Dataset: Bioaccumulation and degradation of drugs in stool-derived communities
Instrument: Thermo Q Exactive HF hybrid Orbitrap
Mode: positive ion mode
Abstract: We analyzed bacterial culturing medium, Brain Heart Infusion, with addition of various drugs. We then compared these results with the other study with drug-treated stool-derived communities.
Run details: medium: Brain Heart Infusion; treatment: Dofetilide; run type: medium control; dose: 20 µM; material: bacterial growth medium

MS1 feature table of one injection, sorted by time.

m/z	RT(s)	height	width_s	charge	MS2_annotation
79.022	36	5.6e9	3	1
80.021	36	5.1e7	7	-
157.035	36	8.2e8	5	1	C4H13O2S2+
101.004	36	5.5e6	4	-
63.998	37	2.7e7	8	-
158.035	37	1.3e7	5	-
81.026	37	1.7e7	4	-
80.025	37	1.3e8	2	1
120.048	37	1.1e7	9	-
61.011	38	2.3e7	7	-
79.022	39	4.7e9	1	1
123.056	39	9.3e7	4	1	Nicotinamide, C6H6N2O [M+H]+
124.076	39	4.7e6	4	-
79.022	39	5.3e9	3	1
273.950	40	5.1e6	4	-
110.060	40	3.4e7	3	-	C6H8NO+
261.124	40	1.9e7	3	1	cyclo(tyrosyl-prolyl), C14H16N2O3 [M+H]+
183.113	41	6.8e6	7	-	C9H15N2O2+
218.139	41	7.5e6	4	1	C10H20NO4+
169.097	41	6.7e6	5	1	C8H13N2O2+
182.129	41	6.2e6	8	1	C9H16N3O+
167.082	41	5.5e6	3	-	C8H11N2O2+
199.108	42	8.4e6	3	1
79.022	42	3.5e9	4	-
126.055	42	8.7e6	5	1	C6H8NO2+
81.017	43	6.6e7	4	-
86.060	43	2.9e7	3	1
155.082	43	6.3e6	4	1
146.081	44	2.2e7	3	1
144.982	44	7.9e6	26	-
79.009	44	4.9e6	3	-
98.060	44	4.7e6	2	-
193.170	45	8.0e6	6	1	C12H21N2+
80.025	45	1.9e7	4	-
80.021	45	4.8e6	2	-
98.060	46	6.7e6	3	1
124.087	46	5.4e6	8	-	C6H10N3+
179.154	46	1.3e7	6	-
314.208	46	1.0e7	5	1
79.022	47	3.5e8	2	-
182.985	47	2.6e7	15	-
140.071	48	9.3e6	7	1	C7H10NO2+
141.959	48	6.7e6	15	1
185.097	48	4.8e6	4	1
213.139	49	7.9e6	6	1	C14H17N2+
74.097	49	5.8e6	4	-
165.139	49	2.5e7	6	1	C10H17N2+
151.123	49	1.3e7	1	-	C9H15N2+
191.154	49	8.8e6	5	1	C12H19N2+
293.113	50	7.9e6	4	-
79.022	51	1.7e8	5	-
199.123	51	1.0e7	6	1	C13H15N2+
157.097	51	6.4e6	5	1	C7H13N2O2+
185.092	52	7.8e6	5	1
250.116	52	7.2e6	5	1
298.097	52	8.7e7	7	1	5'-methylthioadenosine, C11H15N5O3S [M+H]+
124.087	52	6.9e6	7	-	C6H10N3+
228.134	53	6.0e7	5	1	C10H18N3O3+
151.123	53	3.1e7	4	1	C9H15N2+
211.108	53	1.2e7	5	1	C10H15N2O3+
213.123	54	6.8e6	9	-	C10H17N2O3+
74.097	54	5.9e6	7	-
88.112	54	5.2e6	8	-
243.134	54	1.0e7	5	1	C11H19N2O4+
185.107	55	1.1e7	6	1	C12H13N2+
262.119	55	5.4e6	7	1	C13H16N3O3+
79.022	56	7.6e7	8	-
186.076	56	5.8e6	7	1	C8H12NO4+
61.040	56	5.0e6	3	-
220.118	58	6.3e7	4	1	pantothenic acid, C9H17NO5 [M+H]+
242.100	58	7.3e6	4	1
183.092	58	6.3e6	4	-
242.150	60	6.9e7	9	1
225.123	60	1.4e7	9	1	C11H17N2O3+
264.132	60	1.3e7	7	1
199.108	60	3.7e7	7	1	C9H15N2O3+
411.260	60	2.3e7	8	1	C20H35N4O5+
124.087	60	7.4e6	8	-	C6H10N3+
86.097	60	6.9e6	20	-	C5H12N+
255.006	60	5.6e6	5	1
132.102	60	2.3e7	13	1	C6H14NO2+
175.108	60	1.1e7	5	1
276.134	61	7.0e6	8	-	C14H18N3O3+
185.092	62	1.2e7	7	1	C8H13N2O3+
330.202	62	1.1e7	10	-	C15H28N3O5+
124.039	62	3.4e7	5	1	C6H6NO2+
427.255	63	7.4e6	9	-	C20H35N4O6+
79.022	63	6.1e7	4	-
214.119	63	1.3e7	5	1	C9H16N3O3+
246.091	64	4.7e6	6	-	C9H16N3O3S+
209.092	64	7.3e6	9	1	C10H13N2O3+
227.103	64	3.6e7	4	1
102.128	64	1.1e7	26	1	C6H16N+
140.082	64	7.1e6	6	1	C6H10N3O+
150.077	64	5.5e6	7	1
88.112	65	5.5e6	6	-
79.022	66	5.2e7	2	-
442.147	67	5.5e8	5	1
124.087	67	8.1e6	2	-	C6H10N3+
195.149	67	6.7e6	7	1	C11H19N2O+
110.535	67	6.1e6	6	-
74.097	67	5.2e6	3	-
124.087	68	7.5e6	2	-	C6H10N3+
178.134	68	1.1e7	7	1	C10H16N3+
132.102	68	1.0e7	2	-
195.077	69	1.8e7	6	-	C9H11N2O3+
170.081	69	1.6e7	8	1	C8H12NO3+
212.103	69	4.9e7	7	1	C9H14N3O3+
226.119	69	1.3e7	7	1	C10H16N3O3+
184.108	69	9.7e6	9	-	C8H14N3O2+
181.097	69	6.0e6	8	1	C9H13N2O2+
74.097	71	5.2e6	7	-
245.096	72	4.5e7	8	-	C10H17N2O3S+
137.107	72	4.1e7	7	1	C8H13N2+
149.107	72	1.0e7	7	-	C9H13N2+
124.087	72	9.4e6	5	-	C6H10N3+
79.022	73	4.3e7	4	-
88.113	74	7.0e6	9	-
228.134	75	6.5e6	9	1	C10H18N3O3+
276.134	76	3.1e7	9	1	C14H18N3O3+
86.060	76	7.0e6	4	-	C4H8NO+
147.076	76	6.4e6	5	1
79.022	77	3.5e7	2	-
206.102	78	1.1e7	7	1	C8H16NO5+
132.102	79	1.3e7	8	-	C6H14NO2+
79.022	80	3.2e7	3	-
183.113	80	7.0e6	11	-
123.092	81	3.1e7	8	1	C7H11N2+
132.102	81	1.4e7	19	-	C6H14NO2+
167.118	81	6.2e6	8	1	C9H15N2O+
118.087	82	8.2e6	10	-
227.103	83	2.5e7	5	1
427.255	83	6.4e6	8	1	C20H35N4O6+
135.092	84	8.2e6	7	1
234.085	85	5.6e6	7	1	C9H13N3NaO3+
158.081	85	3.0e7	7	1	C7H12NO3+
88.112	86	7.9e6	2	-	C5H14N+
124.087	87	1.1e7	9	-	C6H10N3+
212.103	87	6.4e7	8	1	C9H14N3O3+
88.113	89	9.9e6	3	-	C5H14N+
184.064	91	3.1e7	8	1	C5H14NO4S+
198.185	91	8.4e6	103	-	C12H24NO+
245.096	93	3.4e7	7	1	C10H17N2O3S+
88.112	93	1.5e7	6	1	C5H14N+
136.062	93	1.2e7	1	-	C5H6N5+
124.087	93	1.2e7	5	1	C6H10N3+
226.119	94	1.4e7	7	1	C10H16N3O3+
79.022	94	2.6e7	4	-
109.076	96	2.1e7	14	-	C6H9N2+
137.065	96	1.6e7	2	-
328.187	96	9.0e6	6	1	C15H26N3O5+
94.066	96	4.8e6	2	1	C6H8N+
136.062	97	3.6e8	3	-	C5H6N5+
243.134	98	6.2e7	6	1
485.261	98	9.1e6	4	1
137.059	98	6.9e6	4	1
136.062	98	3.8e8	2	1	C5H6N5+
378.189	98	1.0e7	4	1
105.070	99	2.8e7	7	1	C8H9+
194.165	99	7.2e6	5	1	C11H20N3+
137.046	99	5.6e7	1	-
122.097	99	2.7e7	7	1
153.102	99	7.3e6	8	1	C8H13N2O+
79.022	100	2.7e7	7	-
102.128	100	1.1e7	3	-	C6H16N+
186.087	100	5.3e6	4	1	C7H12N3O3+
272.100	100	1.3e7	3	1
219.080	101	1.5e7	4	-	C8H15N2O3S+
159.028	101	4.8e6	3	1
206.102	101	1.1e7	6	1	C8H16NO5+
124.087	101	9.9e6	2	-	C6H10N3+
137.046	101	1.9e8	4	1
74.097	101	6.1e6	8	-
404.143	102	3.1e7	3	1
164.082	103	2.6e7	5	1	C8H10N3O+
183.076	103	5.9e6	4	1
268.104	103	4.9e8	5	1
250.105	103	1.1e7	2	1
200.103	103	1.0e7	4	1	C8H14N3O3+
67.025	103	5.6e6	5	-
269.101	104	5.2e6	5	-
270.109	104	5.2e6	5	-
223.144	104	5.2e6	4	1	C12H19N2O2+
381.163	104	5.1e6	4	1
114.066	105	1.5e9	3	1	C4H8N3O+
227.125	105	3.3e8	3	1
115.070	105	6.3e7	3	1
95.061	105	1.8e7	4	1
102.128	105	1.6e7	8	-	C6H16N+
115.063	105	1.5e7	3	1
117.085	105	8.1e6	3	-
228.122	105	7.1e6	3	-
172.119	105	5.6e6	4	1	C6H14N5O+
214.090	106	4.0e7	77	-
129.102	106	1.5e7	3	1	C6H13N2O+
99.092	106	6.7e6	3	-	C5H11N2+
86.097	106	1.1e7	4	1
84.081	106	1.0e7	7	-	C5H10N+
215.093	107	4.7e6	61	-
104.107	108	2.5e9	4	1	C5H14NO [M]+
105.111	108	1.4e8	4	1
113.164	108	1.7e7	4	1
167.093	108	9.5e6	4	1	C7H11N4O+
167.118	108	4.8e6	5	-
102.128	110	1.4e7	7	1	C6H16N+
88.113	110	8.3e6	9	-
139.087	110	5.4e6	7	-	C7H11N2O+
124.087	111	1.2e7	11	-	C6H10N3+
72.081	111	4.9e6	2	-
409.245	111	5.7e6	4	1	C20H33N4O5+
88.113	112	1.0e7	3	1
124.087	112	1.4e7	5	-	C6H10N3+
132.102	112	1.2e7	27	-
140.082	112	8.9e6	3	1
211.119	112	7.7e6	3	1	C9H15N4O2+
153.102	112	5.1e6	11	1	C8H13N2O+
194.165	112	2.0e7	4	1	C11H20N3+
79.022	112	1.4e7	13	-
602.265	112	7.7e6	7	1	C29H40N5O7S+
340.187	113	5.7e6	6	1
166.072	114	1.4e7	2	1
277.119	114	1.2e7	3	1
154.072	114	1.4e7	3	1	C5H7N5O [M+H]+
358.270	114	9.6e6	4	1
314.171	114	8.2e6	4	1	C14H24N3O5+
88.113	114	6.8e6	5	-
88.076	114	5.6e6	3	1
85.133	114	4.0e7	3	1
292.129	114	1.1e7	3	1	C14H18N3O4+
156.113	114	6.0e6	3	1	C7H14N3O+
273.160	115	4.9e6	3	1	C16H21N2O2+
229.118	115	7.0e7	5	1	C10H17N2O4+
279.171	115	1.9e7	3	1
457.230	115	1.6e7	3	1	C20H33N4O8+
174.113	116	8.1e6	3	1	C8H16NO3+
121.065	116	9.4e6	3	1	C8H9O+
316.129	117	2.0e7	3	-
183.113	118	1.4e7	2	1
376.223	118	1.4e7	6	1
209.129	118	1.2e7	2	1	C11H17N2O2+
74.072	118	3.3e7	2	1
255.170	118	1.5e7	3	1	C13H23N2O3+
126.066	118	5.7e6	2	1
74.072	119	3.6e7	2	1
70.066	119	2.2e7	2	1
194.165	119	1.6e7	3	1	C11H20N3+
124.087	119	7.9e6	3	-	C6H10N3+
90.092	119	5.3e6	3	-
344.255	119	1.3e7	4	1
130.098	119	2.3e8	2	1	C5H12N3O+
112.087	119	2.5e7	2	1
131.101	119	1.3e7	2	-
289.155	119	8.0e6	2	1	C16H21N2O3+
251.150	120	2.4e8	2	1
211.144	120	7.9e6	4	1
746.420	120	4.7e6	2	1
496.277	120	5.2e7	2	1	C23H38N5O7+
127.123	120	1.8e7	3	1
84.081	120	7.5e6	2	-
79.022	121	1.1e7	7	-
317.134	121	1.1e7	6	1	C13H21N2O7+
139.087	121	5.0e6	3	1	C7H11N2O+
308.172	121	2.3e7	2	1
237.123	121	6.3e6	2	1	C12H17N2O3+
245.186	122	1.5e8	3	1	C12H25N2O3+
112.051	122	4.9e7	2	1
342.239	122	1.3e7	8	1	diprotin A, C17H31N3O4 [M+H]+
180.150	122	7.0e6	3	1	C10H18N3+
356.229	122	6.2e6	2	1
197.129	122	5.0e6	3	1	C10H17N2O2+
473.276	122	3.6e7	2	1	C25H37N4O5+
74.061	122	3.3e7	3	1
889.482	123	1.4e7	4	1
265.155	123	7.7e6	3	1
318.218	123	6.3e6	2	1
285.135	124	2.4e7	2	1
237.135	124	8.2e6	2	-	C11H17N4O2+
269.107	125	1.5e7	2	1	C11H17N4O2S+
308.172	125	1.4e7	2	1
242.114	125	7.5e6	2	1	C10H16N3O4+
636.340	125	5.0e6	3	1	C34H46N5O7+
279.171	125	2.6e7	2	1
261.091	125	1.5e7	3	1	C10H17N2O4S+
330.239	125	8.7e6	3	1
318.182	126	5.8e6	2	1
427.292	126	2.6e7	3	1	C21H39N4O5+
505.303	126	1.2e7	3	1
263.143	126	6.7e6	3	1	C11H23N2O3S+
241.155	126	5.5e6	2	1	C12H21N2O3+
137.046	127	8.3e6	3	1
661.404	127	6.1e6	2	1	C32H53N8O7+
230.114	127	5.5e6	3	-
235.119	127	1.6e9	2	1
160.133	127	2.0e7	3	1	C8H18NO2+
236.116	127	1.9e7	2	-
469.231	127	1.1e7	2	1	C22H29N8O4+
79.022	127	8.4e6	4	-
237.135	127	2.5e7	2	1	C11H17N4O2+
328.223	127	1.1e7	7	1
627.351	128	2.6e7	4	1
270.193	129	7.4e7	3	1	C12H24N5O2+
111.044	129	2.2e7	2	1
60.056	129	1.6e7	2	-
116.082	129	1.2e7	2	-	C4H10N3O+
146.118	129	9.5e6	3	1	C7H16NO2+
229.097	130	5.2e6	2	1
491.287	130	3.8e7	3	1
439.292	130	1.9e7	5	1	C22H39N4O5+
231.113	130	1.4e7	2	1
195.113	130	5.0e6	5	-	C10H15N2O2+
316.223	130	4.9e6	3	1	C15H30N3O4+
242.186	131	5.2e7	2	1	C12H24N3O2+
362.208	131	5.5e6	2	1
152.057	132	1.3e8	2	1	C5H6N5O+
397.209	132	6.5e7	2	1	C18H29N4O6+
558.329	132	2.0e7	3	1
382.220	132	8.7e6	2	1
627.373	132	8.5e6	2	1
304.177	132	3.1e7	2	1
288.149	132	1.1e7	2	1
231.170	133	1.1e8	4	1	C11H23N2O3+
530.298	133	3.7e7	3	1	C27H40N5O6+
265.155	133	1.3e7	2	1	Valylphenylalanine, C14H20N2O3 [M+H]+
300.156	133	1.0e7	3	1	C13H22N3O5+
256.177	134	2.2e7	2	1	C11H22N5O2+
301.130	134	1.0e7	2	1	C15H17N4O3+
212.103	134	2.4e7	2	1	C9H14N3O3+
192.087	135	5.9e7	2	1	C7H14NO5+
393.223	135	9.0e6	4	1	C17H33N2O8+
217.097	135	8.0e6	2	1
295.165	135	5.9e6	3	1	C15H23N2O4+
263.143	135	7.1e6	4	1
279.138	135	4.8e6	2	-	C11H23N2O4S+
254.161	136	1.2e9	2	1
276.171	136	1.4e7	2	1	C15H22N3O2+
255.159	136	1.3e7	2	-
195.113	136	1.1e7	2	1	C10H15N2O2+
63.541	136	8.6e6	2	-
79.022	136	6.0e6	8	-
209.103	136	1.1e8	2	1	C9H13N4O2+
63.540	136	9.4e6	1	-
129.102	136	2.5e7	2	1
366.179	136	2.1e7	2	1
328.223	136	1.8e7	4	1
385.245	137	1.4e8	2	1	C18H33N4O5+
423.201	137	7.0e7	2	1
121.084	137	3.0e7	1	1
243.053	137	2.1e7	2	1
461.243	137	6.9e6	3	1
247.059	137	5.5e6	1	-
166.086	137	1.4e9	2	1	Phenylalanine, C9H11NO2 [M+H]+
120.081	137	4.0e8	1	1	C8H10N+
205.097	137	2.6e8	2	1
188.071	137	1.1e8	2	1
103.055	137	3.1e7	2	1
461.157	137	1.3e7	2	1
118.065	137	9.9e6	2	1
131.049	137	8.3e6	2	1	C9H7O+
149.060	137	7.9e6	2	-
167.083	137	5.8e6	2	-
107.049	137	5.4e6	2	-
281.009	138	1.6e7	2	1
241.998	138	8.6e7	2	1
445.033	138	9.2e6	2	-
293.161	138	8.3e6	2	1
325.960	138	6.1e6	2	-
86.097	138	8.6e7	1	-
122.925	138	1.5e7	2	-
228.171	138	1.4e7	2	1	C11H22N3O2+
292.117	138	1.0e7	2	1
131.118	138	4.7e6	2	1
208.014	139	5.6e7	2	1
291.975	139	7.0e6	2	-
132.102	140	1.9e9	3	1	C6H14NO2+
87.100	140	2.1e7	3	-
133.099	140	7.7e6	2	-
263.139	140	8.9e6	3	1
226.155	140	1.2e8	2	1	C11H20N3O2+
229.155	141	2.2e8	2	1
320.172	141	1.3e7	2	1	C15H22N5O3+
267.111	142	1.6e7	2	1
340.164	142	5.2e6	2	-	C14H27KN3O4+
195.088	142	2.1e7	2	1	C8H11N4O2+
132.107	142	9.1e6	2	-
212.103	142	7.5e6	2	-	C9H14N3O3+
302.208	142	6.8e6	4	1
207.142	142	6.4e6	2	-
133.105	143	8.2e7	2	-
322.055	143	1.7e7	2	-	C10H13KN5O5+
148.097	143	1.6e7	2	1	C6H14NO3+
69.070	143	1.0e7	2	-
322.176	143	5.5e6	2	1
284.099	143	1.7e7	2	-	C10H14N5O5+
152.057	143	6.5e6	2	-
156.042	144	3.8e7	3	1
273.121	144	2.9e7	2	1
119.090	144	2.7e8	2	1
352.244	144	8.4e6	2	-
117.728	144	6.4e6	2	-
118.086	144	5.1e9	3	1
